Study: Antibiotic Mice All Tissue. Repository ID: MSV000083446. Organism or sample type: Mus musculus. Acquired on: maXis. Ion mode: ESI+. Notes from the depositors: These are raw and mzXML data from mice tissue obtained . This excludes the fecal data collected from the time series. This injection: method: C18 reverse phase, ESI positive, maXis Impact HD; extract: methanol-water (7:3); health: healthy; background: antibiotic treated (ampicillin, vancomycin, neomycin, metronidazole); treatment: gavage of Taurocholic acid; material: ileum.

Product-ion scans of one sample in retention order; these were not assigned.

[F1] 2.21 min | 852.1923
ms2 = [
    (116.041,40),
    (138.057,46),
    (168.067,36),
    (185.170,51),
    (186.086,46),
    (201.129,40),
    (204.080,93),
    (215.139,37),
    (229.154,265),
    (230.158,52),
    (231.170,1000),
    (232.175,163),
    (233.174,64),
    (249.114,36),
    (292.101,36),
    (351.083,38),
    (358.186,39),
    (366.129,39),
    (376.153,36),
    (410.091,42),
    (515.295,45),
    (599.055,34),
    (622.032,344),
    (623.042,75)
]

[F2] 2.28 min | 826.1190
ms2 = [
    (146.058,29),
    (188.069,552),
    (189.074,45),
    (204.085,20),
    (205.095,223),
    (206.100,29),
    (540.006,12),
    (621.911,13),
    (622.028,1000),
    (622.977,12),
    (623.031,163),
    (624.036,17)
]

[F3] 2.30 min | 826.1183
ms2 = [
    (146.062,37),
    (159.094,10),
    (188.070,541),
    (189.073,89),
    (190.076,11),
    (205.096,201),
    (206.099,23),
    (622.028,1000),
    (623.033,132),
    (624.037,13)
]

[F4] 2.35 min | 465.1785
ms2 = [
    (84.046,48),
    (86.099,81),
    (118.060,34),
    (130.049,59),
    (132.081,49),
    (132.101,341),
    (140.071,72),
    (141.105,32),
    (144.079,92),
    (146.059,258),
    (147.061,74),
    (168.061,36),
    (173.135,32),
    (176.120,40),
    (178.049,50),
    (185.098,65),
    (188.070,1000),
    (189.076,145),
    (198.112,193),
    (203.106,91),
    (205.098,42),
    (209.095,30),
    (231.097,51),
    (243.140,46),
    (244.120,118),
    (245.124,31),
    (261.145,188),
    (422.161,40)
]

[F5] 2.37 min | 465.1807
ms2 = [
    (84.045,92),
    (86.099,104),
    (110.072,36),
    (114.056,39),
    (130.051,113),
    (132.077,40),
    (132.100,150),
    (136.084,51),
    (140.073,57),
    (144.065,37),
    (144.083,88),
    (146.059,397),
    (152.105,50),
    (156.079,38),
    (157.097,31),
    (159.087,75),
    (173.127,32),
    (188.070,1000),
    (189.072,203),
    (190.076,36),
    (198.109,176),
    (203.102,179),
    (205.093,105),
    (231.099,82),
    (244.113,143),
    (261.143,247),
    (262.143,46),
    (344.064,35)
]

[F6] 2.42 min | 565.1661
ms2 = [
    (102.056,61),
    (129.102,46),
    (136.062,1000),
    (137.060,167),
    (146.060,43),
    (149.068,38),
    (159.078,57),
    (167.041,70),
    (167.079,44),
    (171.148,42),
    (173.071,51),
    (173.127,51),
    (174.059,51),
    (180.073,39),
    (189.091,41),
    (201.086,56),
    (203.103,51),
    (205.092,53),
    (210.019,38),
    (215.101,39),
    (216.086,41),
    (244.092,65),
    (245.070,46),
    (255.124,39),
    (270.117,43),
    (301.118,38),
    (332.079,151),
    (385.173,40)
]

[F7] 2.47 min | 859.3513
ms2 = [
    (85.030,45),
    (127.037,62),
    (138.053,71),
    (145.050,97),
    (163.060,535),
    (168.065,176),
    (173.092,219),
    (186.079,115),
    (204.086,1000),
    (205.088,155),
    (240.086,76),
    (241.150,56),
    (265.088,55),
    (274.088,53),
    (274.136,81),
    (325.110,164),
    (355.652,56),
    (366.138,551),
    (367.149,73),
    (501.273,48),
    (528.167,81),
    (528.222,88),
    (529.172,47),
    (532.257,65),
    (535.246,92),
    (690.247,55),
    (704.346,357),
    (705.357,144)
]

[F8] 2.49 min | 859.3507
ms2 = [
    (126.054,53),
    (127.040,51),
    (145.049,79),
    (163.060,512),
    (164.062,93),
    (168.063,156),
    (173.092,110),
    (186.072,93),
    (204.085,1000),
    (205.095,110),
    (206.089,67),
    (274.095,98),
    (274.138,68),
    (292.100,91),
    (325.115,195),
    (366.137,400),
    (367.155,53),
    (454.216,123),
    (501.261,86),
    (528.190,201),
    (529.196,83),
    (532.270,110),
    (535.243,80),
    (690.240,74),
    (704.345,474),
    (705.342,197),
    (706.367,97),
    (852.303,65)
]

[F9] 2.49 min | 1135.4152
ms2 = [
    (115.045,51),
    (150.062,52),
    (154.051,43),
    (165.066,44),
    (167.036,54),
    (168.068,127),
    (186.076,70),
    (204.086,498),
    (205.090,77),
    (214.074,44),
    (238.074,45),
    (274.093,731),
    (275.094,200),
    (292.104,1000),
    (293.104,161),
    (294.103,79),
    (310.118,43),
    (366.137,917),
    (367.141,60),
    (454.149,82),
    (528.174,91),
    (657.169,110),
    (657.235,425),
    (658.234,124),
    (690.261,44),
    (802.813,46),
    (853.325,51),
    (1077.398,57)
]

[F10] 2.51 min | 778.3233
ms2 = [
    (126.056,62),
    (127.038,49),
    (138.047,51),
    (145.047,129),
    (163.060,286),
    (168.068,118),
    (173.093,438),
    (187.102,51),
    (204.084,1000),
    (205.090,203),
    (222.094,45),
    (262.119,49),
    (274.139,103),
    (325.136,46),
    (329.181,100),
    (366.138,259),
    (403.208,72),
    (438.181,49),
    (454.222,64),
    (460.228,53),
    (532.249,71),
    (533.263,58),
    (536.247,49),
    (704.340,249),
    (705.361,142),
    (735.298,46),
    (775.404,63),
    (776.358,67)
]

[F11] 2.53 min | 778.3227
ms2 = [
    (127.036,54),
    (138.057,69),
    (144.068,47),
    (145.049,66),
    (146.055,32),
    (163.058,197),
    (168.063,185),
    (173.092,234),
    (186.075,59),
    (204.087,1000),
    (205.087,66),
    (274.136,46),
    (297.122,32),
    (325.115,37),
    (329.177,41),
    (366.099,33),
    (366.138,217),
    (367.144,68),
    (431.214,115),
    (432.219,44),
    (454.216,80),
    (501.267,73),
    (528.191,99),
    (532.261,110),
    (533.270,43),
    (704.348,368),
    (705.352,132),
    (775.389,70)
]

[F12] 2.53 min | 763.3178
ms2 = [
    (126.054,100),
    (138.056,179),
    (145.050,73),
    (163.059,500),
    (168.064,126),
    (173.093,245),
    (186.075,193),
    (204.087,1000),
    (205.090,160),
    (274.143,120),
    (329.181,52),
    (332.150,51),
    (366.133,208),
    (367.142,76),
    (430.215,54),
    (431.181,75),
    (431.210,74),
    (432.236,66),
    (502.280,70),
    (528.188,53),
    (533.243,56),
    (533.274,58),
    (704.208,62),
    (704.342,507),
    (705.348,183),
    (706.348,69),
    (760.407,75),
    (761.417,152)
]

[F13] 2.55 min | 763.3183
ms2 = [
    (126.056,67),
    (145.058,87),
    (163.060,282),
    (168.070,158),
    (173.093,240),
    (174.094,61),
    (186.077,151),
    (188.070,54),
    (204.086,1000),
    (205.093,116),
    (213.132,72),
    (241.069,53),
    (274.137,99),
    (295.099,94),
    (332.141,105),
    (366.139,206),
    (429.210,71),
    (501.258,69),
    (528.195,53),
    (532.260,92),
    (661.217,64),
    (704.360,317),
    (705.357,120),
    (735.348,67),
    (760.306,60),
    (760.376,73),
    (761.349,52),
    (761.422,86)
]

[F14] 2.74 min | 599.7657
ms2 = [
    (136.075,1000),
    (137.078,57),
    (147.111,46),
    (175.071,166),
    (188.071,52),
    (199.106,46),
    (201.081,43),
    (203.064,113),
    (205.098,48),
    (215.136,45),
    (234.140,47),
    (235.144,214),
    (236.145,53),
    (251.096,44),
    (263.137,101),
    (272.126,52),
    (302.099,45),
    (320.121,74),
    (348.117,581),
    (349.121,175),
    (362.196,90),
    (366.129,440),
    (367.132,96),
    (429.224,47),
    (433.240,49),
    (465.198,136),
    (562.265,70),
    (597.255,60)
]

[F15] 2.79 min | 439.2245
ms2 = [
    (110.071,615),
    (120.084,112),
    (143.118,504),
    (144.119,94),
    (162.103,115),
    (166.084,123),
    (169.094,101),
    (171.109,259),
    (185.054,98),
    (190.096,111),
    (199.106,240),
    (209.092,104),
    (215.137,1000),
    (216.145,130),
    (221.103,244),
    (226.124,110),
    (227.096,350),
    (239.113,126),
    (267.108,189),
    (352.201,140),
    (354.167,125),
    (354.683,126),
    (356.143,224),
    (378.137,236),
    (396.153,268),
    (424.146,352),
    (425.147,96),
    (437.235,277)
]

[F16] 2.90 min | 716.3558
ms2 = [
    (158.090,67),
    (185.126,129),
    (186.087,369),
    (187.070,190),
    (230.112,91),
    (257.120,138),
    (258.107,1000),
    (259.109,158),
    (260.117,65),
    (275.132,135),
    (283.143,82),
    (284.125,83),
    (299.170,71),
    (300.157,71),
    (325.185,71),
    (329.145,299),
    (343.194,168),
    (346.174,81),
    (371.191,375),
    (397.204,74),
    (414.229,112),
    (426.159,78),
    (442.229,241),
    (443.228,71),
    (511.249,77),
    (539.243,120),
    (556.274,102),
    (627.307,187)
]

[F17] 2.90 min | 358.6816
ms2 = [
    (102.057,113),
    (124.039,155),
    (132.104,126),
    (141.066,273),
    (147.113,230),
    (157.133,239),
    (158.091,133),
    (159.079,289),
    (169.062,120),
    (175.115,149),
    (177.056,117),
    (181.054,200),
    (182.125,142),
    (183.110,368),
    (183.151,121),
    (185.127,216),
    (186.086,342),
    (187.072,1000),
    (196.147,126),
    (197.130,223),
    (199.109,387),
    (201.121,163),
    (212.100,261),
    (230.117,178),
    (239.062,199),
    (240.098,192),
    (258.108,835),
    (259.114,121)
]

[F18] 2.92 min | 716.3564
ms2 = [
    (157.133,90),
    (169.058,80),
    (186.085,261),
    (187.072,280),
    (230.115,97),
    (257.124,245),
    (258.107,1000),
    (259.106,81),
    (275.135,101),
    (286.189,77),
    (300.154,83),
    (311.168,79),
    (325.192,82),
    (326.170,150),
    (329.140,193),
    (343.198,160),
    (346.172,183),
    (371.192,536),
    (372.154,83),
    (396.227,95),
    (397.205,92),
    (414.225,112),
    (426.158,86),
    (442.230,193),
    (539.243,82),
    (610.265,111),
    (627.305,202),
    (716.350,138)
]

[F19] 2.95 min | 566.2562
ms2 = [
    (101.070,65),
    (102.056,160),
    (103.059,60),
    (110.073,55),
    (118.093,65),
    (129.068,57),
    (136.074,292),
    (155.080,112),
    (183.067,57),
    (187.072,141),
    (200.109,57),
    (201.086,1000),
    (201.121,70),
    (202.089,257),
    (208.119,58),
    (213.124,78),
    (216.097,68),
    (219.094,278),
    (243.126,65),
    (258.107,133),
    (259.104,81),
    (283.129,204),
    (290.132,89),
    (297.156,65),
    (334.140,59),
    (347.162,72),
    (380.169,61),
    (457.217,64)
]

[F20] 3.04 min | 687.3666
ms2 = [
    (147.077,253),
    (171.112,277),
    (185.129,281),
    (187.072,122),
    (218.111,242),
    (256.162,197),
    (258.107,550),
    (284.196,123),
    (286.138,1000),
    (287.138,179),
    (300.154,291),
    (329.152,151),
    (329.178,273),
    (331.197,113),
    (343.194,127),
    (357.176,876),
    (358.180,106),
    (371.191,741),
    (372.194,147),
    (399.220,167),
    (425.236,160),
    (428.210,153),
    (442.226,352),
    (442.263,460),
    (470.262,655),
    (471.258,135),
    (541.295,339),
    (687.363,202)
]

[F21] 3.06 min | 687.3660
ms2 = [
    (86.097,211),
    (147.077,428),
    (171.115,166),
    (185.126,322),
    (197.126,137),
    (218.110,293),
    (239.177,147),
    (258.109,477),
    (272.162,147),
    (284.195,140),
    (286.140,1000),
    (287.140,146),
    (300.155,435),
    (329.143,147),
    (343.201,185),
    (354.202,136),
    (357.178,786),
    (358.191,160),
    (371.193,417),
    (399.220,119),
    (425.243,187),
    (428.216,196),
    (442.232,416),
    (442.271,335),
    (470.261,393),
    (471.266,191),
    (541.297,125),
    (687.370,118)
]

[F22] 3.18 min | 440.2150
ms2 = [
    (110.073,187),
    (120.082,65),
    (136.074,117),
    (143.117,131),
    (147.110,69),
    (155.091,54),
    (162.055,58),
    (169.096,64),
    (171.109,91),
    (175.118,63),
    (177.053,56),
    (178.056,68),
    (185.090,56),
    (197.131,59),
    (199.109,96),
    (213.086,93),
    (215.137,121),
    (217.120,282),
    (227.103,83),
    (229.153,1000),
    (239.112,72),
    (240.139,53),
    (267.082,54),
    (297.183,56),
    (354.179,54),
    (356.144,85),
    (357.176,111),
    (405.206,55)
]

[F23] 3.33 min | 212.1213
ms2 = [
    (84.047,178),
    (84.083,256),
    (93.068,43),
    (103.018,50),
    (103.056,513),
    (104.046,59),
    (110.069,145),
    (112.079,49),
    (113.064,53),
    (116.068,56),
    (120.040,44),
    (120.080,1000),
    (121.086,141),
    (126.124,45),
    (129.088,53),
    (129.104,80),
    (130.086,66),
    (136.076,66),
    (142.093,52),
    (145.080,57),
    (147.105,46),
    (156.070,57),
    (157.102,74),
    (159.067,48),
    (164.023,44),
    (175.122,106),
    (186.109,58),
    (194.126,46)
]

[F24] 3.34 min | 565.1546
ms2 = [
    (136.074,148),
    (173.129,173),
    (175.120,161),
    (263.136,147),
    (295.058,420),
    (307.059,251),
    (325.066,467),
    (337.070,444),
    (349.072,313),
    (355.076,154),
    (375.085,145),
    (379.079,1000),
    (380.083,219),
    (381.099,137),
    (391.076,532),
    (397.091,296),
    (409.090,456),
    (415.080,186),
    (421.086,256),
    (427.099,177),
    (433.095,202),
    (445.090,143),
    (451.097,235),
    (457.100,229),
    (469.107,201),
    (475.091,148),
    (511.118,172),
    (529.132,166)
]

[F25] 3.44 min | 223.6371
ms2 = [
    (84.045,17),
    (84.081,13),
    (86.096,17),
    (91.056,11),
    (103.053,33),
    (106.066,15),
    (110.070,15),
    (116.050,48),
    (120.081,34),
    (129.103,17),
    (130.086,12),
    (132.081,11),
    (134.060,117),
    (135.061,14),
    (141.067,14),
    (144.044,187),
    (145.045,18),
    (148.040,62),
    (149.105,12),
    (158.096,13),
    (162.054,1000),
    (163.058,112),
    (164.057,15),
    (175.120,33)
]

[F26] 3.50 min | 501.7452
ms2 = [
    (129.103,98),
    (143.114,44),
    (157.095,47),
    (171.113,44),
    (175.121,95),
    (181.063,133),
    (187.074,79),
    (187.105,54),
    (187.143,68),
    (199.070,119),
    (214.119,75),
    (215.107,45),
    (217.080,1000),
    (218.084,102),
    (228.055,56),
    (229.115,52),
    (232.140,92),
    (242.148,51),
    (244.091,110),
    (245.076,907),
    (246.079,138),
    (258.106,63),
    (288.201,56),
    (298.141,56),
    (315.128,158),
    (344.143,64),
    (345.215,45),
    (416.260,164)
]

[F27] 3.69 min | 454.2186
ms2 = [
    (110.070,175),
    (120.080,1000),
    (129.104,275),
    (130.087,334),
    (132.101,181),
    (136.077,245),
    (145.058,141),
    (147.115,312),
    (157.094,142),
    (175.121,228),
    (177.102,984),
    (187.108,179),
    (201.103,157),
    (205.097,529),
    (215.136,368),
    (227.100,134),
    (228.134,168),
    (229.152,202),
    (239.112,153),
    (249.118,134),
    (255.146,238),
    (272.170,234),
    (292.200,156),
    (313.142,156),
    (316.120,137),
    (343.207,397),
    (451.226,177),
    (452.236,159)
]

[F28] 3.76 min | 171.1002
ms2 = [
    (81.046,62),
    (82.053,185),
    (83.062,344),
    (93.045,247),
    (95.066,63),
    (96.057,46),
    (108.046,51),
    (110.072,1000),
    (111.074,49),
    (115.051,60),
    (115.072,52),
    (120.055,52),
    (121.041,50),
    (122.049,51),
    (128.105,48),
    (130.063,76),
    (130.119,52),
    (131.073,45),
    (138.073,48),
    (141.102,58),
    (143.107,52),
    (150.062,102),
    (151.023,57)
]

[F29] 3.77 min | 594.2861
ms2 = [
    (87.056,60),
    (141.067,162),
    (158.092,426),
    (169.059,122),
    (173.089,64),
    (186.086,1000),
    (187.068,76),
    (187.091,123),
    (215.134,79),
    (217.079,64),
    (229.113,75),
    (232.141,216),
    (245.077,193),
    (287.056,65),
    (301.112,345),
    (316.106,100),
    (344.144,98),
    (345.222,62),
    (402.167,67),
    (413.140,64),
    (416.261,132),
    (430.156,571),
    (431.160,102),
    (483.221,60),
    (501.228,63),
    (529.226,201),
    (592.307,255),
    (594.289,88)
]

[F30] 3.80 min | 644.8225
ms2 = [
    (169.097,101),
    (175.117,88),
    (186.087,159),
    (186.123,151),
    (197.090,177),
    (214.117,1000),
    (215.119,134),
    (232.140,238),
    (285.155,361),
    (286.157,81),
    (301.110,99),
    (316.111,122),
    (345.221,101),
    (383.157,146),
    (400.182,221),
    (415.185,81),
    (416.260,186),
    (430.155,203),
    (484.200,65),
    (511.216,76),
    (512.194,148),
    (529.224,363),
    (530.229,101),
    (602.323,209),
    (603.326,92),
    (611.265,72),
    (628.294,207),
    (644.826,118)
]

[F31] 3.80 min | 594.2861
ms2 = [
    (129.101,139),
    (136.076,185),
    (141.069,141),
    (156.074,246),
    (158.090,969),
    (175.119,179),
    (186.085,1000),
    (187.070,263),
    (187.104,160),
    (201.086,181),
    (201.128,243),
    (215.138,158),
    (226.114,151),
    (232.145,229),
    (245.074,299),
    (260.106,137),
    (301.112,398),
    (335.235,213),
    (344.138,204),
    (413.129,142),
    (430.153,573),
    (460.250,270),
    (478.249,197),
    (479.265,140),
    (501.238,145),
    (529.226,151),
    (591.344,142),
    (592.309,285)
]

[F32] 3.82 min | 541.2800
ms2 = [
    (101.072,37),
    (110.072,56),
    (124.086,32),
    (136.076,42),
    (146.061,62),
    (174.053,31),
    (187.143,1000),
    (188.145,76),
    (192.067,58),
    (195.088,27),
    (200.139,45),
    (203.108,26),
    (209.102,70),
    (215.139,252),
    (228.133,30),
    (258.142,46),
    (275.168,47),
    (278.115,59),
    (284.165,26),
    (318.093,30),
    (322.188,63),
    (335.237,34),
    (388.255,32),
    (480.167,55),
    (502.305,25),
    (539.270,39),
    (539.324,92),
    (541.284,28)
]

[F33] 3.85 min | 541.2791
ms2 = [
    (86.095,24),
    (101.070,20),
    (124.086,27),
    (129.103,39),
    (136.075,59),
    (142.121,22),
    (146.060,35),
    (173.128,20),
    (183.113,28),
    (187.142,1000),
    (188.146,76),
    (201.123,21),
    (209.104,62),
    (215.137,189),
    (216.141,32),
    (226.117,23),
    (257.159,49),
    (258.146,51),
    (275.171,87),
    (278.109,35),
    (284.161,21),
    (322.186,51),
    (388.250,37),
    (421.257,36),
    (435.144,22),
    (480.166,27),
    (539.259,22),
    (539.326,38)
]

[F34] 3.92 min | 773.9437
ms2 = [
    (126.022,45),
    (337.251,32),
    (355.262,34),
    (462.264,208),
    (463.269,62),
    (464.269,25),
    (480.275,1000),
    (481.279,287),
    (482.277,95),
    (483.281,18),
    (498.286,222),
    (499.290,67),
    (500.288,24),
    (516.297,100),
    (517.302,30)
]

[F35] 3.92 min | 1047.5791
ms2 = [
    (126.022,89),
    (146.165,66),
    (460.253,69),
    (462.266,231),
    (463.265,88),
    (478.264,229),
    (479.259,80),
    (480.275,1000),
    (481.277,304),
    (482.269,59),
    (494.256,65),
    (495.266,38),
    (496.234,45),
    (496.276,207),
    (497.277,117),
    (498.238,55),
    (498.286,210),
    (499.281,49),
    (512.264,102),
    (514.282,248),
    (515.281,63),
    (516.296,103),
    (530.281,76),
    (532.285,201),
    (533.295,80),
    (538.231,44),
    (538.270,56),
    (549.255,39)
]

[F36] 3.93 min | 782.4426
ms2 = [
    (355.262,70),
    (460.252,55),
    (462.262,278),
    (463.269,68),
    (464.259,69),
    (478.267,60),
    (480.277,1000),
    (481.277,203),
    (482.272,81),
    (494.252,75),
    (496.278,85),
    (497.270,63),
    (498.288,170),
    (499.296,64),
    (500.291,51),
    (514.290,61),
    (515.280,47),
    (516.300,136),
    (517.300,45),
    (518.281,43),
    (519.257,42),
    (526.291,56),
    (527.308,41),
    (531.339,45),
    (532.278,137),
    (534.307,52),
    (538.274,159),
    (539.281,74)
]

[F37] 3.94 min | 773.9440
ms2 = [
    (126.022,41),
    (337.251,32),
    (355.261,32),
    (450.265,11),
    (462.265,197),
    (463.268,55),
    (464.266,15),
    (480.274,1000),
    (481.278,313),
    (482.275,84),
    (483.282,13),
    (498.286,196),
    (499.288,53),
    (500.284,19),
    (516.296,81),
    (517.300,25)
]

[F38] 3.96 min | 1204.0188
ms2 = [
    (462.268,68),
    (464.257,31),
    (473.232,34),
    (480.189,47),
    (480.276,537),
    (481.286,99),
    (482.280,50),
    (498.231,30),
    (498.289,180),
    (499.295,71),
    (500.290,38),
    (509.265,30),
    (510.226,31),
    (516.291,270),
    (517.306,86),
    (521.288,29),
    (599.370,41),
    (849.357,35),
    (853.318,29),
    (863.440,36),
    (995.603,32),
    (1027.268,33),
    (1031.584,1000),
    (1032.479,28),
    (1032.594,494),
    (1033.596,344),
    (1034.592,108),
    (1036.703,44)
]

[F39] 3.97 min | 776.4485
ms2 = [
    (126.021,37),
    (337.251,25),
    (355.261,33),
    (450.263,10),
    (462.265,222),
    (463.268,66),
    (464.266,20),
    (480.276,1000),
    (481.279,299),
    (482.277,103),
    (483.277,19),
    (498.287,214),
    (499.290,74),
    (500.289,22),
    (516.296,82),
    (517.300,26)
]

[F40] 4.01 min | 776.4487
ms2 = [
    (126.022,53),
    (337.251,37),
    (355.260,27),
    (450.267,11),
    (462.265,237),
    (463.269,71),
    (464.268,19),
    (480.275,1000),
    (481.279,309),
    (482.278,93),
    (483.279,25),
    (498.286,224),
    (499.291,71),
    (500.289,22),
    (516.298,69),
    (517.299,20)
]

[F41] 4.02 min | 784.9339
ms2 = [
    (126.022,208),
    (228.107,37),
    (271.133,39),
    (355.271,68),
    (462.266,348),
    (463.271,96),
    (478.248,44),
    (480.277,1000),
    (481.280,240),
    (482.282,53),
    (497.273,42),
    (498.242,45),
    (498.289,440),
    (499.304,105),
    (516.299,163),
    (517.264,36),
    (517.304,53),
    (520.265,78),
    (532.271,50),
    (533.320,102),
    (536.265,47),
    (536.299,39),
    (538.198,51),
    (538.281,552),
    (539.283,368),
    (540.262,52),
    (540.291,71),
    (541.247,35)
]

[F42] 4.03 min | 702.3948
ms2 = [
    (115.089,65),
    (126.019,150),
    (143.083,173),
    (143.112,72),
    (197.122,208),
    (242.148,87),
    (263.127,70),
    (300.126,65),
    (319.237,67),
    (337.246,119),
    (354.165,68),
    (355.258,86),
    (376.185,78),
    (444.248,67),
    (444.760,164),
    (445.245,111),
    (445.751,97),
    (462.264,477),
    (463.264,112),
    (480.222,88),
    (480.275,1000),
    (481.279,445),
    (482.267,128),
    (498.285,196),
    (560.324,77),
    (582.404,86),
    (647.344,149),
    (648.239,80)
]

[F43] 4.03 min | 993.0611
ms2 = [
    (309.113,28),
    (339.043,30),
    (433.255,42),
    (434.262,37),
    (438.147,29),
    (438.234,1000),
    (439.243,248),
    (440.244,73),
    (462.272,118),
    (463.274,45),
    (473.295,46),
    (476.288,32),
    (477.268,141),
    (478.272,50),
    (480.278,385),
    (481.281,68),
    (482.261,41),
    (483.275,29),
    (498.270,91),
    (498.303,91),
    (499.293,68),
    (500.288,39),
    (516.294,62),
    (517.289,64),
    (538.208,28),
    (714.345,30),
    (736.424,28),
    (935.735,29)
]

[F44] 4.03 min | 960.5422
ms2 = [
    (203.138,57),
    (373.133,48),
    (376.093,40),
    (376.230,55),
    (439.238,101),
    (441.305,49),
    (462.267,89),
    (480.276,1000),
    (481.281,322),
    (482.289,42),
    (498.289,250),
    (499.289,71),
    (500.290,49),
    (516.294,153),
    (517.302,49),
    (697.355,55),
    (702.901,55),
    (887.377,108),
    (888.409,75),
    (888.490,169),
    (889.467,111),
    (889.520,145),
    (890.482,46)
]

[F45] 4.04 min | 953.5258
ms2 = [
    (138.052,40),
    (225.121,36),
    (229.159,47),
    (261.130,40),
    (264.202,41),
    (274.191,55),
    (275.175,38),
    (292.203,49),
    (294.214,46),
    (353.215,40),
    (402.738,49),
    (404.164,44),
    (434.212,37),
    (436.222,52),
    (438.236,1000),
    (439.180,36),
    (439.235,307),
    (440.196,40),
    (440.239,36),
    (456.251,41),
    (462.262,39),
    (473.255,36),
    (480.278,258),
    (481.284,87),
    (498.287,102),
    (499.300,38),
    (640.317,37),
    (870.485,56)
]

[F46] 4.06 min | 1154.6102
ms2 = [
    (126.028,50),
    (177.056,46),
    (185.089,47),
    (190.052,83),
    (337.243,51),
    (462.271,68),
    (480.273,1000),
    (481.276,247),
    (482.278,137),
    (498.274,158),
    (514.274,60),
    (516.297,51),
    (538.256,61),
    (585.295,104),
    (603.295,52),
    (621.309,180),
    (622.325,110),
    (623.302,61),
    (639.323,465),
    (640.325,221),
    (641.317,58),
    (760.348,51),
    (879.410,58),
    (888.485,124),
    (1031.473,64),
    (1031.579,102),
    (1032.596,58),
    (1033.554,60)
]

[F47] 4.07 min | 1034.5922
ms2 = [
    (126.022,31),
    (337.251,21),
    (355.261,20),
    (462.265,203),
    (463.269,71),
    (464.269,17),
    (480.276,1000),
    (481.279,314),
    (482.278,95),
    (483.279,18),
    (498.286,218),
    (499.290,69),
    (500.289,26),
    (516.297,71),
    (517.301,26),
    (1031.589,76),
    (1032.591,50)
]

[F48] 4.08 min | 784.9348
ms2 = [
    (126.019,52),
    (128.020,40),
    (208.064,50),
    (215.132,45),
    (263.139,33),
    (337.253,47),
    (355.261,46),
    (460.247,64),
    (462.265,248),
    (463.241,33),
    (463.276,97),
    (478.255,54),
    (480.274,1000),
    (481.277,373),
    (482.267,88),
    (498.285,290),
    (499.287,87),
    (514.274,33),
    (516.291,135),
    (517.291,41),
    (518.278,38),
    (520.268,46),
    (532.292,37),
    (533.295,31),
    (538.274,487),
    (539.230,31),
    (539.279,173),
    (540.276,90)
]

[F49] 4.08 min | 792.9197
ms2 = [
    (104.053,57),
    (120.080,63),
    (126.022,52),
    (151.078,62),
    (204.106,52),
    (229.148,47),
    (237.116,50),
    (299.162,68),
    (337.249,80),
    (380.179,52),
    (432.217,62),
    (462.259,364),
    (463.269,48),
    (480.274,1000),
    (481.278,220),
    (482.266,130),
    (496.268,103),
    (498.296,97),
    (516.294,49),
    (523.262,54),
    (532.271,48),
    (547.289,48),
    (554.271,54),
    (559.339,51),
    (560.315,65),
    (561.302,78),
    (615.261,52),
    (790.441,54)
]

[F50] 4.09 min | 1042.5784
ms2 = [
    (132.092,40),
    (460.244,41),
    (461.889,38),
    (462.264,162),
    (478.256,41),
    (479.255,39),
    (480.275,1000),
    (481.281,172),
    (482.297,76),
    (496.277,51),
    (498.287,235),
    (499.311,74),
    (514.280,84),
    (516.289,223),
    (517.292,97),
    (531.332,47),
    (532.178,39),
    (532.241,44),
    (532.285,171),
    (533.290,82),
    (536.264,50),
    (538.277,274),
    (539.280,135),
    (540.259,41),
    (792.917,38),
    (1031.591,347),
    (1032.596,344),
    (1033.592,192)
]

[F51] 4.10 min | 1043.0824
ms2 = [
    (237.220,77),
    (462.262,119),
    (463.272,110),
    (478.249,176),
    (480.197,81),
    (480.277,918),
    (481.278,286),
    (482.271,287),
    (496.262,315),
    (498.289,500),
    (499.311,81),
    (514.288,209),
    (515.273,86),
    (516.295,380),
    (517.298,76),
    (518.301,93),
    (532.292,1000),
    (533.297,342),
    (536.286,96),
    (538.281,551),
    (539.280,184),
    (541.280,85),
    (542.345,92),
    (1031.597,750),
    (1032.596,359),
    (1033.579,275),
    (1033.646,150),
    (1034.613,105)
]
